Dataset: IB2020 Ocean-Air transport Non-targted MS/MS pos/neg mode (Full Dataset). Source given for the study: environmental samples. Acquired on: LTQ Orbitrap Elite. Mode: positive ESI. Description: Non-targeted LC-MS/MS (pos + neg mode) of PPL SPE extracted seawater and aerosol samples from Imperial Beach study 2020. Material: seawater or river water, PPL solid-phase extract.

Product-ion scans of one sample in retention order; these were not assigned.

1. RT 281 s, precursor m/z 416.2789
117.0542  139 | 138.1274  53 | 177.1507  59 | 190.1584  206 | 259.1320  44
274.2156  449 | 380.2570  106 | 398.2681  999 | 399.2710  104

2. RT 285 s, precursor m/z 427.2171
141.1007  369 | 169.0954  501 | 199.0401  474 | 214.0859  239 | 238.1779  649
241.0670  229 | 256.1891  399 | 300.8329  223 | 334.9379  226 | 349.1395  263
354.0776  265 | 363.1555  239 | 365.1460  574 | 367.1587  232 | 383.1543  643
395.1266  470 | 409.1679  485 | 427.2206  999

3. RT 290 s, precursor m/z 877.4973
877.4952  999 | 877.6415  38 | 877.7075  39

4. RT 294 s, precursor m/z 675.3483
176.1063  218 | 177.1105  24 | 206.1168  27 | 234.1117  27 | 601.3458  258
602.3486  93 | 675.3456  999

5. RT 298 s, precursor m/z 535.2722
535.2712  999 | 535.3402  100

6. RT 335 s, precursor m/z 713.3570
135.0806  16 | 184.0737  22 | 210.1480  58 | 228.1241  26 | 228.1595  33
242.1748  25 | 259.2039  17 | 338.2157  19 | 485.3696  19 | 713.3522  999

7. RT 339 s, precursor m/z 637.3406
62.9601  6 | 184.0718  9 | 601.4100  8 | 637.3378  999

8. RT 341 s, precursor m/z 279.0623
219.0995  18 | 222.9995  227 | 241.0101  97 | 247.0593  18 | 261.1438  9
279.0616  999

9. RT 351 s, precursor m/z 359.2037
229.1817  20 | 256.2052  23 | 359.2035  999

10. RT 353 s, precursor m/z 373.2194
152.1430  62 | 153.1463  45 | 224.2002  179 | 225.2037  176 | 231.0821  28
267.1380  28 | 295.1316  33 | 309.2237  54 | 313.1427  57 | 323.2399  74
327.1569  60 | 327.1935  34 | 340.2458  41 | 341.2505  153 | 355.1543  61
355.1919  52 | 355.2674  127 | 373.2202  999

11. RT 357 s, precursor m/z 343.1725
343.1720  999

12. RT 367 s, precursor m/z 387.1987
387.1975  999 | 387.2345  36

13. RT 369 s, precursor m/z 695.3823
393.2065  5 | 695.3797  999

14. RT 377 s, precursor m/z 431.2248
148.0756  7 | 311.1626  5 | 339.1587  6 | 353.1741  5 | 357.1343  6
367.1901  5 | 381.2886  16 | 387.1780  6 | 395.1896  6 | 399.2991  61
413.1967  12 | 431.2230  999

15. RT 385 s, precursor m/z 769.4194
184.0730  6 | 769.4155  999

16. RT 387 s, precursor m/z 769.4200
109.0482  33 | 120.9876  36 | 184.0723  101 | 217.9546  34 | 234.1115  36
265.1239  35 | 349.9771  34 | 363.1562  35 | 422.9572  36 | 506.8897  47
576.8970  34 | 615.8831  34 | 634.9249  34 | 675.2598  40 | 696.3470  36
735.2336  35 | 752.9277  39 | 769.4200  999

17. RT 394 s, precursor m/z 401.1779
401.1770  999

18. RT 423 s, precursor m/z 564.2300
122.0959  418 | 123.0992  53 | 136.1115  44 | 164.1064  45 | 196.1325  999
197.1358  137 | 564.2253  95

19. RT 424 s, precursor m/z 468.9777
169.0128  57 | 174.0672  122 | 175.0748  50 | 186.0155  19 | 300.9716  11
324.0626  5 | 326.9509  11 | 342.0724  13 | 468.9768  999

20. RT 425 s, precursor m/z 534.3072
205.1228  7 | 222.1483  26 | 280.1896  5 | 458.2857  7 | 516.2918  10
534.3038  999

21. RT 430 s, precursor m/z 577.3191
96.0801  16 | 119.9447  13 | 127.0609  13 | 149.0959  15 | 161.0954  21
165.1255  13 | 182.1175  20 | 184.0735  21 | 189.0884  15 | 227.1427  22
257.1962  13 | 275.8174  16 | 318.0602  14 | 449.3062  31 | 545.1600  14
559.2269  28 | 559.3679  15 | 577.3206  999

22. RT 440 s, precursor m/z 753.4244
753.4216  999

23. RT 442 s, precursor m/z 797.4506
184.0725  6 | 276.0982  11 | 388.1836  6 | 556.0878  9 | 574.0989  10
652.3226  16 | 670.3229  7 | 797.4471  999

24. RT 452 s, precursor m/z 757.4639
76.0050  38 | 81.0696  60 | 91.9854  38 | 125.1289  38 | 129.0910  64
139.0758  38 | 149.0969  71 | 151.0758  59 | 189.1269  41 | 233.1187  41
405.2740  102 | 637.5771  42 | 679.4186  60 | 697.4360  62 | 707.4146  109
725.4395  176 | 739.4451  154 | 757.4670  999

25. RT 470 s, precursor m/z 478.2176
112.1116  999 | 113.1148  56 | 238.2159  84 | 350.3044  372 | 351.3078  74
478.2158  114

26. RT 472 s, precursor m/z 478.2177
112.1116  999 | 238.2158  73 | 332.2937  45 | 350.3043  452 | 478.2142  124

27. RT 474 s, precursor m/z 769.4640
104.9676  18 | 230.2600  18 | 304.6755  17 | 396.6917  16 | 396.9701  17
549.4835  17 | 673.4067  32 | 682.8729  16 | 691.4288  92 | 709.4393  385
710.4324  42 | 751.4528  58 | 769.4617  999

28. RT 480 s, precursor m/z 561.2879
359.1672  5 | 561.2874  999

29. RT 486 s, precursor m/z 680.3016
156.1014  419 | 208.1687  165 | 282.2053  931 | 283.2090  131 | 310.2000  399
322.2365  325 | 364.0758  134 | 438.1118  736 | 439.1135  123 | 442.3295  121
460.3400  242 | 478.3499  189 | 516.3663  676 | 517.3692  202 | 534.3765  999
535.3801  356 | 552.3870  778 | 553.3897  233

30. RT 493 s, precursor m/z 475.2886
107.0851  13 | 109.0646  10 | 109.1009  13 | 121.1009  13 | 123.0800  10
123.1166  11 | 125.0956  12 | 133.1010  10 | 149.0962  12 | 165.0911  9
207.1367  9 | 303.1199  17 | 342.2594  16 | 347.1845  16 | 431.2369  9
443.2024  11 | 457.2190  13 | 475.2858  999

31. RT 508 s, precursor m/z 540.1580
184.0729  124 | 316.2142  41 | 412.2438  999 | 450.3200  54

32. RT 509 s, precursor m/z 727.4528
268.2497  45 | 387.2609  52 | 405.2743  92 | 659.3971  74 | 677.4133  285
678.4152  85 | 695.4236  999 | 696.4273  165 | 709.4329  45 | 727.4564  328

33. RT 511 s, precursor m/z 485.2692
95.0850  43 | 109.1009  40 | 139.0150  795 | 201.0339  637 | 213.0516  53
229.2155  56 | 285.2416  999

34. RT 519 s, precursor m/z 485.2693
139.0147  199 | 201.0338  45 | 213.0517  97 | 285.2413  999 | 405.2374  47
485.2697  896

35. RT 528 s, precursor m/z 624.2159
104.1064  260 | 184.0725  999

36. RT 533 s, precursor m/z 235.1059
111.0532  208 | 151.0386  515 | 152.0419  28 | 235.1056  999

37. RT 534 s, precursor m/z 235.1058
111.0532  172 | 151.0385  460 | 235.1055  999

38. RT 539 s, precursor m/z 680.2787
86.0960  43 | 104.1065  341 | 184.0729  999 | 258.1096  41 | 259.9559  204
534.3536  44 | 600.2151  70

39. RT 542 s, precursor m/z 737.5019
184.0727  14 | 737.5001  999

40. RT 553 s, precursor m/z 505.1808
81.0693  741 | 109.1006  769 | 119.0855  621 | 121.1007  677 | 125.0959  597
133.1008  665 | 135.1163  601 | 147.1158  521 | 151.1112  649 | 153.0906  590
157.1004  577 | 173.1320  540 | 195.0023  999 | 311.2574  618 | 357.1086  689
377.1890  575 | 377.2297  742 | 473.2245  719

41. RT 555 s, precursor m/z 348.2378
54.9591  419 | 110.0601  929 | 118.1310  493 | 126.0178  517 | 129.0537  495
160.8948  474 | 168.8832  502 | 188.1160  503 | 233.1529  928 | 288.1681  999
316.1585  558 | 316.1939  815 | 330.2440  552 | 332.9916  700

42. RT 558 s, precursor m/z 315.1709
114.9610  29 | 153.1019  33 | 154.1082  337 | 170.0853  659 | 186.1645  34
315.1704  999

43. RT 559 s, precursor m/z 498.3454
104.1064  491 | 105.1097  160 | 184.0727  999 | 185.0763  483 | 186.0772  321
480.3340  94 | 498.3480  177

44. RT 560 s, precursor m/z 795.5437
184.0729  14 | 202.0672  5 | 795.5414  999

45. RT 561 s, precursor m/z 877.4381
184.0723  105 | 285.1213  70 | 297.1220  54 | 299.1388  63 | 300.1444  52
311.1379  999 | 313.1537  144 | 490.2304  296 | 491.2457  75 | 541.2672  88
559.2766  163 | 584.2540  42 | 585.2695  112 | 597.2687  151 | 610.2778  74
611.2783  48 | 841.4136  61 | 859.4246  110

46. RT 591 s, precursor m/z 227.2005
171.1173  7 | 227.2013  999

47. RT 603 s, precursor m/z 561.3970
81.0699  12 | 83.0489  9 | 89.0598  15 | 95.0859  13 | 107.0859  14
109.1014  12 | 119.0861  11 | 121.0647  8 | 123.0811  10 | 133.0860  14
133.1011  11 | 135.1169  12 | 149.0965  9 | 157.1009  9 | 165.0912  9
262.2253  12 | 306.2519  10 | 561.3984  999

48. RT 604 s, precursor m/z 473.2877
455.2719  7 | 473.2834  999

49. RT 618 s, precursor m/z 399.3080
142.9380  11 | 399.3071  999

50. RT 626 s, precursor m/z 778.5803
86.0957  67 | 184.0727  999 | 199.1798  83 | 213.1588  117 | 227.1745  316
326.2428  266 | 340.2584  309 | 411.3283  54 | 439.3264  297 | 453.3393  175
552.4028  67

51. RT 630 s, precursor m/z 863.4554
184.0723  23 | 196.9953  10 | 386.2938  14 | 426.8250  10 | 443.2040  143
444.2101  42 | 737.3746  31 | 816.1041  10 | 863.4517  999

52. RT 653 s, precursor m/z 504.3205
53.0436  361 | 83.1012  392 | 85.0132  600 | 87.9595  428 | 89.0593  861
114.1175  394 | 133.0851  773 | 136.8239  402 | 196.9103  412 | 206.1532  440
224.9656  428 | 246.8189  474 | 405.3725  457 | 442.5222  462 | 504.3138  999

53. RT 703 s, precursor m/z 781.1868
67.0360  28 | 76.0868  32 | 78.0284  28 | 129.0600  30 | 138.0601  32
153.1279  32 | 163.1721  32 | 185.8485  31 | 236.8962  32 | 317.9435  31
448.7213  27 | 520.3522  34 | 721.4680  53 | 781.1843  999

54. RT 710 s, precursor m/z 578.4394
62.9685  31 | 68.0552  31 | 93.0845  28 | 117.0169  30 | 137.1531  28
197.9829  48 | 320.2184  429 | 334.2348  163 | 406.2238  52 | 475.1729  31
491.2762  33 | 510.5518  32 | 561.2032  31 | 578.4393  999

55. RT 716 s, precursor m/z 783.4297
270.9851  102 | 273.1793  72 | 329.0277  45 | 555.2186  999 | 556.2216  74
783.4258  503

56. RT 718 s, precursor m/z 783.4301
270.9849  116 | 273.1792  82 | 329.0267  52 | 555.2189  999 | 556.2220  220
783.4261  462

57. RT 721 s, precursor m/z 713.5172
61.8920  32 | 63.9127  39 | 107.9347  29 | 118.9057  35 | 147.0469  34
269.3095  34 | 354.3309  39 | 418.6743  61 | 499.0473  38 | 655.4732  245
713.5128  999

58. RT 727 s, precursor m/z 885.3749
285.2422  79 | 447.2930  44 | 469.2749  828 | 493.2745  277 | 495.2868  78
721.4823  999 | 723.5004  200

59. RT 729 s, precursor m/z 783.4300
270.9850  110 | 273.1790  99 | 329.0263  54 | 555.2188  999 | 556.2220  260
557.2198  60 | 783.4264  470

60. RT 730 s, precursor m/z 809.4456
270.9853  148 | 273.1789  57 | 299.1944  93 | 329.0259  87 | 555.2184  999
556.2244  45 | 581.2341  559 | 809.4409  700

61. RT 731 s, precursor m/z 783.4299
270.9849  109 | 273.1790  98 | 329.0264  45 | 555.2186  999 | 556.2220  252
557.2192  47 | 783.4263  463

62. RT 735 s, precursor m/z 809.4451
270.9848  181 | 273.1795  68 | 299.1942  94 | 329.0264  90 | 555.2187  999
556.2221  93 | 581.2343  636 | 582.2358  55 | 809.4413  818

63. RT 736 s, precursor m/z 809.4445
270.9845  161 | 273.1784  77 | 288.9948  41 | 299.1942  86 | 329.0261  111
555.2178  999 | 556.2209  86 | 581.2332  665 | 582.2352  54 | 809.4400  755

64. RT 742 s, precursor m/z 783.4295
270.9846  110 | 273.1790  91 | 329.0262  53 | 555.2181  999 | 556.2214  222
783.4257  466

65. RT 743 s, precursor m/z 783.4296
270.9847  104 | 273.1792  93 | 329.0260  49 | 555.2182  999 | 556.2214  226
783.4257  480

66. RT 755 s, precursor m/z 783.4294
270.9848  112 | 273.1791  91 | 329.0264  51 | 555.2185  999 | 556.2217  154
783.4264  459

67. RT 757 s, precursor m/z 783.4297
270.9845  87 | 273.1787  81 | 329.0256  46 | 555.2180  999 | 556.2209  107
783.4252  494

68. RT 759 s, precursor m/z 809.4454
270.9846  163 | 273.1793  82 | 288.9945  45 | 299.1944  125 | 329.0263  85
555.2177  999 | 556.2159  41 | 581.2336  727 | 809.4405  789

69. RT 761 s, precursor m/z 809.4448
270.9845  220 | 273.1790  102 | 288.9946  48 | 299.1942  110 | 329.0249  88
555.2183  999 | 556.2177  59 | 581.2337  850 | 582.2413  55 | 809.4402  865

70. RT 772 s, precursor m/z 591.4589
63.0356  10 | 69.8815  12 | 76.0617  11 | 92.0106  10 | 102.0081  11
109.9455  10 | 121.9982  11 | 142.9384  22 | 157.8780  11 | 266.8777  11
311.1455  112 | 365.1727  43 | 387.6974  12 | 469.3241  12 | 582.5641  11
591.4564  999

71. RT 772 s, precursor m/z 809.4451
270.9846  190 | 273.1790  74 | 288.9939  46 | 299.1954  123 | 329.0267  88
555.2184  999 | 581.2337  835 | 809.4412  913

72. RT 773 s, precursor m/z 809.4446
270.9847  229 | 273.1796  57 | 299.1953  138 | 329.0259  113 | 555.2181  999
581.2336  823 | 809.4404  845

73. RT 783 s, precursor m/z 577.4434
325.1603  137 | 326.1639  20 | 334.2337  7 | 405.2253  6 | 577.4407  999

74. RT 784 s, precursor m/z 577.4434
325.1606  139 | 326.1640  22 | 405.2234  6 | 577.4413  999
